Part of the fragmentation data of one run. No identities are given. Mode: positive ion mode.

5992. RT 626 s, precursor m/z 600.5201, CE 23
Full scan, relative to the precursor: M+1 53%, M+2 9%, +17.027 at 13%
78.0296:93 122.0074:87 191.1204:100 261.7131:91 374.7197:86 451.4342:88

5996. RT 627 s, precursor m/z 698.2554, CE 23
86.0880:18 102.1278:100 221.0849:32 239.0956:33 295.1030:41 369.1221:45 397.3310:44 453.3939:20 509.4558:67 537.4887:48 589.1929:19

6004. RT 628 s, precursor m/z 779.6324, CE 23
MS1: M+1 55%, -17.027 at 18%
184.0733:100 217.1449:3 301.2478:3 363.1106:3 779.6307:27

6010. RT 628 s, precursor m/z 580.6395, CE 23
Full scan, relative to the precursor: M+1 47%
313.6696:100 344.4279:87 443.3329:86 513.5308:90 517.0588:99

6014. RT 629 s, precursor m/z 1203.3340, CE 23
149.0452:17 221.0844:60 225.0431:22 239.0943:38 281.0519:26 295.1041:20 299.0615:79 300.0630:24 301.0598:16 355.0703:100 356.0714:38 357.0675:31 359.0289:35 361.0260:19 415.0363:20 429.0892:66 430.0901:29 431.0885:28

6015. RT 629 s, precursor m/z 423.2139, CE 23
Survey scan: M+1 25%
56.9798:2 66.0422:2 89.0600:3 101.0829:1 103.9486:2 104.0042:2 107.9498:2 117.8359:2 133.0855:2 229.2158:2 258.8236:2 323.2998:2 342.1639:2 423.2141:100

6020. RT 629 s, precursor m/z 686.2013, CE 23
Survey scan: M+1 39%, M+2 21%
221.0845:12 225.0435:8 239.0949:16 296.1017:7 299.0607:11 301.0582:7 341.0178:7 355.0712:25 356.0709:22 357.0680:34 359.0287:23 360.0290:13 361.0262:26 367.9180:6 429.0884:47 430.0899:44 431.0865:100 686.1997:25

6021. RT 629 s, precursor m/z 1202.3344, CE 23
149.0450:15 221.0842:31 225.0433:19 239.0951:32 281.0514:21 295.1035:18 299.0620:46 341.0183:11 355.0701:100 359.0287:32 366.0333:6 369.1222:10 415.0365:29 429.0886:56 503.1084:21 640.1667:7 1093.2062:6 1178.7644:6

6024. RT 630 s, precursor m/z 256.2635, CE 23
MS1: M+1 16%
256.2633:100

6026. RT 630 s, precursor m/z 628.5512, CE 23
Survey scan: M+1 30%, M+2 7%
75.0261:77 81.8761:77 129.0916:69 216.7453:81 227.0310:100 245.9443:88 285.1293:75 293.0786:76 338.7438:82 388.1553:86 430.5101:80

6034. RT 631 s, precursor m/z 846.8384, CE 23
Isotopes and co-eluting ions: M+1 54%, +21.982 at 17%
102.1277:11 164.1801:5 513.9988:5 535.8413:5 562.5667:57 580.5765:30 590.5978:100 591.5857:7 608.6078:61 661.6136:6 698.6945:5 726.3068:5 766.3734:6 828.8257:42 846.8395:25

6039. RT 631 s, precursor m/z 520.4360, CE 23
120.8953:86 225.2308:100 273.7304:90 331.3545:84 335.4063:88 381.2264:84 418.3502:94 436.1264:90

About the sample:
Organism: Homo sapiens
Mass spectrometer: Thermo Orbitrap Exploris 240
Strain: HFF-hTERT fibroblasts
Material: cultured fibroblast cells
Time: 72 hours post infection
Treatment: HCMV infection (TB40/E-GFP)
Dataset: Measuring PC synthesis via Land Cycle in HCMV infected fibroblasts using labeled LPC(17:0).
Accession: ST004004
